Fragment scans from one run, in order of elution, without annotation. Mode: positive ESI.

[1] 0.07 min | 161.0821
[
54.0345 = 0.08
67.0297 = 0.07
68.0501 = 0.36
92.0495 = 0.08
93.0451 = 0.69
95.0607 = 0.19
96.0448 = 0.20
111.0556 = 0.08
114.9447 = 0.05
119.0606 = 0.22
120.0559 = 0.69
121.0634 = 0.21
134.0713 = 0.18
161.0822 = 1.00
]

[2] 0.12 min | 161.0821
[
54.0345 = 0.07
68.0500 = 0.38
79.0296 = 0.14
92.0498 = 0.06
93.0451 = 0.68
95.0607 = 0.22
96.0447 = 0.22
107.0608 = 0.04
111.0550 = 0.07
119.0608 = 0.23
120.0558 = 0.80
121.0640 = 0.30
134.0712 = 0.24
161.0821 = 1.00
]

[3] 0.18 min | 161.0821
[
54.0344 = 0.13
67.0296 = 0.05
68.0501 = 0.31
79.0296 = 0.13
92.0497 = 0.10
93.0452 = 0.63
95.0607 = 0.18
96.0448 = 0.25
111.0555 = 0.05
119.0607 = 0.19
120.0558 = 0.73
121.0639 = 0.30
134.0715 = 0.17
161.0822 = 1.00
]

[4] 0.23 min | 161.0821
[
54.0344 = 0.05
68.0501 = 0.44
92.0498 = 0.05
93.0451 = 0.54
95.0606 = 0.19
96.0446 = 0.20
107.0611 = 0.05
108.0559 = 0.05
111.0556 = 0.05
119.0603 = 0.19
120.0557 = 0.77
121.0636 = 0.26
134.0714 = 0.27
161.0823 = 1.00
]

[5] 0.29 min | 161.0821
[
54.0345 = 0.12
68.0501 = 0.38
69.0452 = 0.12
79.0295 = 0.14
92.0500 = 0.07
93.0451 = 0.68
95.0610 = 0.20
96.0447 = 0.23
108.0558 = 0.05
119.0607 = 0.21
120.0558 = 0.82
121.0637 = 0.31
134.0713 = 0.12
161.0823 = 1.00
]

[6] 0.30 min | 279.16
[
52.5619 = 0.06
60.8229 = 0.05
65.7231 = 0.18
78.2015 = 0.06
85.6198 = 0.06
119.8058 = 0.05
149.0232 = 1.00
198.5490 = 0.06
225.1419 = 0.07
]

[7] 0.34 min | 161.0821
[
54.0345 = 0.10
68.0501 = 0.39
69.0453 = 0.09
79.0296 = 0.14
92.0497 = 0.11
93.0451 = 0.59
95.0608 = 0.19
96.0448 = 0.24
107.0604 = 0.08
119.0605 = 0.26
120.0559 = 0.83
121.0638 = 0.25
134.0711 = 0.20
161.0823 = 1.00
]

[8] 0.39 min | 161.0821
[
54.0344 = 0.20
68.0500 = 0.45
69.0452 = 0.08
79.0296 = 0.10
92.0500 = 0.09
93.0452 = 0.80
95.0607 = 0.23
96.0447 = 0.32
111.0553 = 0.08
119.0605 = 0.27
120.0557 = 0.98
121.0640 = 0.38
134.0714 = 0.25
161.0823 = 1.00
]

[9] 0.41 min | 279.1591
[
121.9591 = 0.05
122.0689 = 0.07
140.0555 = 0.07
149.0235 = 1.00
]

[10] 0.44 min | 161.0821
[
54.0345 = 0.14
68.0501 = 0.32
79.0297 = 0.13
80.0501 = 0.05
92.0499 = 0.14
93.0451 = 0.67
95.0607 = 0.08
96.0447 = 0.22
108.0558 = 0.05
119.0606 = 0.29
120.0558 = 0.80
121.0637 = 0.28
134.0713 = 0.18
161.0821 = 1.00
]

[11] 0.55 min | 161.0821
[
54.0345 = 0.05
68.0500 = 0.27
79.0296 = 0.15
92.0496 = 0.05
93.0451 = 0.57
95.0605 = 0.15
96.0446 = 0.16
108.0560 = 0.05
111.0554 = 0.05
119.0606 = 0.13
120.0558 = 0.63
121.0638 = 0.25
134.0711 = 0.14
161.0822 = 1.00
]

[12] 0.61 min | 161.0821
[
68.0501 = 0.31
79.0296 = 0.09
93.0450 = 0.68
95.0609 = 0.23
96.0449 = 0.26
111.0556 = 0.09
119.0604 = 0.13
120.0559 = 0.97
121.0638 = 0.14
134.0715 = 0.11
161.0821 = 1.00
]

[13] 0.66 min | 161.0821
[
54.0344 = 0.07
67.0294 = 0.06
68.0501 = 0.49
79.0296 = 0.19
92.0496 = 0.06
93.0450 = 0.88
95.0605 = 0.23
96.0448 = 0.26
107.0610 = 0.06
119.0605 = 0.25
120.0558 = 0.87
121.0634 = 0.23
134.0711 = 0.11
161.0824 = 1.00
]

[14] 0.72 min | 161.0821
[
54.0345 = 0.10
64.9067 = 0.10
64.9096 = 0.11
64.9126 = 0.09
68.0501 = 0.36
79.0295 = 0.09
93.0451 = 0.62
95.0606 = 0.22
96.0447 = 0.22
119.0607 = 0.08
120.0557 = 0.82
121.0637 = 0.12
134.0716 = 0.23
161.0823 = 1.00
]

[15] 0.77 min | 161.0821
[
54.0345 = 0.10
67.0294 = 0.06
68.0501 = 0.35
79.0296 = 0.06
93.0451 = 0.71
95.0608 = 0.24
96.0448 = 0.24
119.0608 = 0.31
120.0557 = 0.78
121.0637 = 0.31
122.0023 = 0.05
134.0716 = 0.07
136.9016 = 0.05
161.0825 = 1.00
]

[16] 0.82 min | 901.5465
[
473.1926 = 0.05
499.2126 = 0.23
517.2232 = 0.22
518.2281 = 0.07
527.2085 = 0.06
529.2234 = 0.24
530.2274 = 0.05
545.2184 = 1.00
546.2213 = 0.25
555.2029 = 0.07
563.2276 = 0.05
573.2130 = 0.27
574.2158 = 0.07
605.2390 = 0.12
]

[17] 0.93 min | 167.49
[
61.0113 = 0.23
62.9905 = 0.15
71.9299 = 0.10
72.9376 = 0.08
78.0139 = 0.28
79.0217 = 0.56
90.9481 = 0.17
116.9094 = 0.17
134.9197 = 1.00
134.9560 = 0.10
143.9668 = 0.07
150.9510 = 0.17
152.9302 = 0.35
157.0109 = 0.38
]

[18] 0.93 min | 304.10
[
61.0113 = 0.03
62.0191 = 0.18
64.0149 = 0.12
71.9299 = 0.02
121.0282 = 0.02
135.0443 = 0.02
161.9435 = 0.02
185.0424 = 0.12
228.9279 = 0.02
231.0290 = 0.03
243.0834 = 0.21
245.0635 = 0.06
246.9409 = 0.02
304.1001 = 1.00
]

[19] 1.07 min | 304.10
[
61.0112 = 0.06
62.0191 = 0.28
64.0150 = 0.29
79.0214 = 0.04
102.0916 = 0.08
103.0948 = 0.05
304.0998 = 1.00
]

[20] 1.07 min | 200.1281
[
55.0547 = 0.02
70.0657 = 0.20
71.0496 = 0.01
74.0969 = 0.09
79.0216 = 0.04
100.0758 = 0.03
113.0597 = 0.04
116.1072 = 0.04
140.1069 = 0.38
155.9747 = 0.07
158.9964 = 0.01
177.9564 = 0.05
182.1174 = 0.03
200.1279 = 1.00
]

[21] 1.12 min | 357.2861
[
96.0811 = 0.12
113.1075 = 0.04
114.0914 = 0.99
131.1178 = 0.26
209.1649 = 0.33
226.1911 = 0.05
227.1750 = 1.00
228.1789 = 0.12
244.2019 = 0.56
322.2479 = 0.11
339.2750 = 0.11
340.2578 = 0.29
341.2632 = 0.04
357.2860 = 0.49
]

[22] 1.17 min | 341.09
[
84.0449 = 0.15
85.0288 = 0.05
103.0391 = 0.04
126.0547 = 0.03
150.9510 = 0.04
179.0337 = 1.00
179.0672 = 0.04
180.0374 = 0.06
226.8936 = 0.04
]

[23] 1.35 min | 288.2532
[
62.0606 = 0.14
64.9214 = 0.04
69.0704 = 0.08
85.0653 = 0.05
102.0916 = 1.00
103.0950 = 0.03
123.1170 = 0.04
128.1074 = 0.04
184.1699 = 0.04
202.1799 = 0.23
288.2529 = 0.41
]

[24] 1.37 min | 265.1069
[
55.0185 = 0.75
69.0341 = 0.44
79.0547 = 0.62
81.0340 = 0.81
91.0546 = 0.41
93.0703 = 0.55
107.0494 = 0.38
109.0287 = 0.43
121.0649 = 0.42
133.0648 = 0.47
151.0753 = 1.00
163.0753 = 0.53
187.0750 = 0.36
265.1071 = 0.47
]

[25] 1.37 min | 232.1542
[
55.0549 = 0.05
69.0705 = 0.04
96.0811 = 0.04
101.0600 = 0.05
114.0915 = 1.00
115.0755 = 0.03
115.0949 = 0.05
132.1019 = 0.18
214.1436 = 0.28
]

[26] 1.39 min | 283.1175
[
55.0186 = 0.28
69.0340 = 0.44
79.0548 = 0.58
81.0341 = 0.47
85.0289 = 0.22
91.0546 = 0.37
93.0703 = 1.00
95.0498 = 0.23
97.0287 = 0.28
109.0285 = 0.25
121.0649 = 0.39
139.0753 = 0.48
151.0753 = 0.25
163.0751 = 0.22
]

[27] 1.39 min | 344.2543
[
89.0602 = 0.10
96.0811 = 0.05
114.0915 = 1.00
115.0950 = 0.05
131.1179 = 0.18
133.0859 = 0.04
214.1445 = 0.03
227.1753 = 0.36
228.1595 = 0.13
244.2018 = 0.14
326.2436 = 0.14
327.2264 = 0.13
]

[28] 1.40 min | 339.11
[
69.9484 = 0.04
73.0814 = 0.05
87.1102 = 0.05
128.0788 = 0.05
134.9567 = 0.05
163.0395 = 0.07
177.0536 = 0.08
203.0341 = 0.12
204.1470 = 0.05
249.0716 = 0.09
278.0374 = 0.06
309.0940 = 0.09
339.1053 = 1.00
]

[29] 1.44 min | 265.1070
[
55.0185 = 0.76
69.0341 = 0.56
79.0547 = 0.65
81.0340 = 0.99
91.0546 = 0.45
93.0703 = 0.57
105.0701 = 0.46
109.0286 = 0.56
111.0442 = 0.43
121.0648 = 0.44
133.0649 = 0.42
151.0753 = 1.00
163.0752 = 0.45
265.1070 = 0.63
]

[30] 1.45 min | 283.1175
[
55.0185 = 0.36
69.0341 = 0.36
79.0547 = 0.82
81.0339 = 0.42
85.0289 = 0.25
91.0546 = 0.51
93.0702 = 1.00
95.0496 = 0.23
97.0288 = 0.41
99.0444 = 0.35
121.0649 = 0.59
135.0804 = 0.28
139.0751 = 0.33
283.1175 = 0.24
]

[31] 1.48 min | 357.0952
[
64.0949 = 0.35
98.9756 = 0.72
114.0914 = 0.19
116.9862 = 0.38
134.9963 = 0.07
158.9964 = 0.50
177.0068 = 0.19
177.0216 = 0.11
195.0326 = 0.87
196.0349 = 0.03
213.0433 = 1.00
231.0525 = 0.05
237.0436 = 0.24
255.0541 = 0.21
]

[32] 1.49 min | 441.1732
[
73.9621 = 0.05
168.0751 = 0.05
223.1221 = 0.04
283.7707 = 0.05
298.2094 = 0.05
355.1006 = 0.22
357.1154 = 0.31
441.1737 = 1.00
]

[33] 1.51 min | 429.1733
[
91.0572 = 0.01
114.0910 = 0.02
154.0626 = 0.02
345.1120 = 0.03
375.1508 = 0.02
399.1628 = 0.08
429.1721 = 1.00
]

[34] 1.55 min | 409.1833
[
63.9735 = 0.02
63.9773 = 0.04
203.0526 = 0.01
409.1830 = 1.00
]

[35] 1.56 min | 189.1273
[
84.0448 = 0.10
105.0701 = 0.05
119.0857 = 0.12
133.1005 = 0.04
144.9470 = 0.05
145.1011 = 0.19
147.0802 = 0.07
147.1167 = 0.23
156.0933 = 0.34
159.1167 = 0.15
171.1167 = 0.83
172.1203 = 0.08
174.1040 = 0.08
189.1273 = 1.00
]

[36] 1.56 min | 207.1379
[
81.0703 = 0.07
85.0288 = 1.00
105.0701 = 0.06
109.1014 = 0.20
119.0857 = 0.06
121.1013 = 0.10
123.1169 = 0.84
125.0597 = 0.10
147.0802 = 0.06
147.1167 = 0.12
149.0960 = 0.21
184.9692 = 0.06
189.1273 = 0.12
207.1377 = 0.29
]

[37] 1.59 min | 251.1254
[
73.0472 = 0.06
91.0576 = 0.13
119.0854 = 0.02
123.0797 = 0.01
191.1790 = 0.09
219.8727 = 0.01
251.1249 = 1.00
]

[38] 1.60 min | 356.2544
[
85.0652 = 0.12
96.0811 = 0.06
113.0598 = 0.10
114.0915 = 1.00
115.0949 = 0.04
131.1178 = 0.12
190.1224 = 0.05
208.1330 = 0.20
227.1751 = 0.13
244.2016 = 0.04
]

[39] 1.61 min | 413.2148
[
63.8948 = 0.34
114.0925 = 0.03
301.1409 = 0.02
324.6622 = 0.02
328.0468 = 0.02
413.2148 = 1.00
]

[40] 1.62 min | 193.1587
[
55.0549 = 0.19
69.0705 = 0.20
81.0704 = 0.32
83.0496 = 1.00
95.0858 = 0.17
105.0702 = 0.11
107.0858 = 0.15
109.1013 = 0.29
119.0855 = 0.14
133.1012 = 0.19
135.1167 = 0.20
137.0958 = 0.15
175.1479 = 0.16
193.1584 = 0.30
]

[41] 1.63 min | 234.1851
[
57.0704 = 0.06
69.0703 = 0.07
83.0496 = 0.19
95.0855 = 0.06
96.0811 = 0.21
108.0809 = 0.08
114.0914 = 0.06
121.1014 = 0.02
136.1122 = 0.10
137.0962 = 0.13
160.1120 = 0.06
178.1225 = 0.24
179.1065 = 0.04
234.1850 = 1.00
]

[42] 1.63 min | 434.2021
[
57.0341 = 0.07
71.0497 = 0.70
75.0445 = 0.04
83.0496 = 0.09
85.0288 = 1.00
91.0545 = 0.16
97.0288 = 0.05
111.0442 = 0.04
127.0391 = 0.03
129.0546 = 0.33
147.0651 = 0.07
]

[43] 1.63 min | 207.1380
[
67.0548 = 0.13
85.0652 = 0.12
95.0859 = 1.00
107.0858 = 0.16
119.0857 = 0.24
121.1013 = 0.16
123.0805 = 0.84
123.1168 = 0.09
147.1167 = 0.15
149.0960 = 0.32
161.1324 = 0.25
165.1273 = 0.12
189.1273 = 0.19
207.1379 = 0.21
]

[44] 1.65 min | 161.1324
[
55.0549 = 0.07
69.0704 = 0.03
105.0701 = 0.13
119.0857 = 1.00
120.0889 = 0.08
121.1013 = 0.04
133.1012 = 0.20
161.1324 = 0.42
]

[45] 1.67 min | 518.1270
[
149.0960 = 0.06
189.1272 = 0.03
191.9537 = 1.00
192.9583 = 0.07
204.9615 = 0.09
209.9643 = 0.26
215.9710 = 0.07
217.9698 = 0.07
220.9559 = 0.03
263.0366 = 0.13
281.0476 = 0.08
293.9864 = 0.06
314.0800 = 0.07
320.0703 = 0.09
]

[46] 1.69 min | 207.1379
[
67.0548 = 0.14
85.0652 = 0.12
95.0859 = 1.00
105.0701 = 0.10
107.0857 = 0.17
119.0855 = 0.26
121.1014 = 0.18
123.0805 = 0.84
147.1166 = 0.15
149.0960 = 0.33
161.1324 = 0.27
165.1276 = 0.11
189.1272 = 0.20
207.1377 = 0.22
]

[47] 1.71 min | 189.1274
[
64.0149 = 0.11
105.0701 = 0.09
119.0856 = 0.20
131.0854 = 0.06
133.1013 = 0.08
145.1010 = 0.15
147.0804 = 0.08
147.1167 = 0.23
156.0931 = 0.25
159.1167 = 0.10
161.1322 = 0.10
171.1166 = 0.61
174.1040 = 0.11
189.1272 = 1.00
]

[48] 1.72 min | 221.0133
[
55.9351 = 1.00
72.9375 = 0.20
90.9481 = 0.13
137.9762 = 0.39
141.9715 = 0.12
151.9919 = 0.32
155.9868 = 0.29
165.9714 = 0.18
179.9865 = 0.16
183.9820 = 0.10
197.0658 = 0.29
197.9975 = 0.12
198.0680 = 0.10
199.0542 = 0.85
]

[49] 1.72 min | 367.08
[
55.9350 = 0.11
72.9376 = 0.05
141.9712 = 0.07
154.9790 = 0.11
155.9869 = 0.05
172.9896 = 0.06
179.9868 = 0.05
184.9895 = 0.14
192.9943 = 0.07
197.9975 = 0.05
211.0051 = 1.00
212.0085 = 0.09
228.0067 = 0.13
229.0156 = 0.46
]

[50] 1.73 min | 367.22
[
55.9351 = 0.04
64.9637 = 0.03
154.9791 = 0.06
172.9898 = 0.03
184.9897 = 0.10
192.9940 = 0.06
211.0052 = 0.76
212.0078 = 0.07
229.0156 = 0.35
230.0181 = 0.04
367.2203 = 1.00
]

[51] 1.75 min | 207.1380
[
67.0548 = 0.14
85.0651 = 0.14
95.0858 = 1.00
107.0857 = 0.18
119.0854 = 0.35
121.1013 = 0.28
123.0805 = 0.94
147.1167 = 0.17
149.0959 = 0.45
161.1321 = 0.30
165.1273 = 0.15
184.9693 = 0.44
189.1270 = 0.28
207.1374 = 0.35
]

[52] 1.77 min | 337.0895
[
105.0835 = 0.06
135.9083 = 0.07
163.0387 = 1.00
164.0406 = 0.07
168.1715 = 0.06
170.0310 = 0.06
175.0367 = 0.26
185.0418 = 0.07
198.1634 = 0.06
199.0544 = 0.12
225.8853 = 0.09
277.0323 = 0.11
337.0915 = 0.49
]

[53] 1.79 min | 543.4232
[
114.0914 = 1.00
227.1758 = 0.28
228.1586 = 0.13
244.2021 = 0.11
350.2793 = 0.07
]

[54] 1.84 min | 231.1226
[
55.0549 = 0.12
57.0341 = 0.12
69.0705 = 0.12
83.0859 = 1.00
84.0893 = 0.06
93.0701 = 0.05
111.0805 = 0.37
129.0910 = 0.07
139.0748 = 0.06
157.0859 = 0.17
175.0966 = 0.16
231.1220 = 0.05
]

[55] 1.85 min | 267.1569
[
65.0974 = 0.38
73.0471 = 0.28
91.0577 = 0.77
105.0333 = 0.06
135.0808 = 0.09
145.0282 = 0.09
177.0546 = 0.33
183.0648 = 0.22
202.8748 = 0.07
208.0911 = 0.37
237.1567 = 0.08
239.1462 = 0.33
249.1469 = 0.07
267.1577 = 1.00
]

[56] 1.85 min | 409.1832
[
124.1658 = 0.02
129.1227 = 0.02
129.1617 = 0.02
184.9819 = 0.02
192.8778 = 0.02
232.2424 = 0.02
247.1296 = 0.04
352.3107 = 0.02
361.3873 = 0.02
409.1832 = 1.00
]

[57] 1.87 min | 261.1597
[
60.0814 = 0.31
144.0440 = 0.03
160.0755 = 1.00
161.0790 = 0.09
170.0598 = 0.06
202.0861 = 0.82
203.0895 = 0.10
]

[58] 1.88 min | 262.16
[
60.0814 = 0.33
160.0756 = 1.00
161.0790 = 0.20
170.0598 = 0.06
202.0862 = 0.69
203.0896 = 0.20
]

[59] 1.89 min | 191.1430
[
61.0113 = 0.07
69.0341 = 0.08
83.0497 = 0.05
95.0859 = 0.05
107.0858 = 0.17
121.1012 = 0.13
131.0855 = 0.06
133.1012 = 0.09
135.0803 = 0.07
135.1171 = 0.05
147.1170 = 0.05
150.9509 = 0.06
173.1323 = 0.12
191.1429 = 1.00
]

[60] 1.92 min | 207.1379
[
81.0702 = 0.08
85.0288 = 1.00
107.0857 = 0.11
109.1013 = 0.20
119.0856 = 0.10
121.1011 = 0.13
123.0807 = 0.08
123.1168 = 0.77
125.0597 = 0.11
147.1165 = 0.12
149.0960 = 0.23
184.9689 = 0.11
189.1273 = 0.16
207.1376 = 0.37
]

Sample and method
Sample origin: Euphorbiaceae
Instrument: Q-Exactive Plus
Preparation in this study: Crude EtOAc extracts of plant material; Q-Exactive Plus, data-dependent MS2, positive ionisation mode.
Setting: New Caledonia
Method: Q-Exactive Plus, ddMS2, positive mode
Material: plant crude extract
Extract: ethyl acetate
Project: New Caledonian Euphorbiaceae part1
Repository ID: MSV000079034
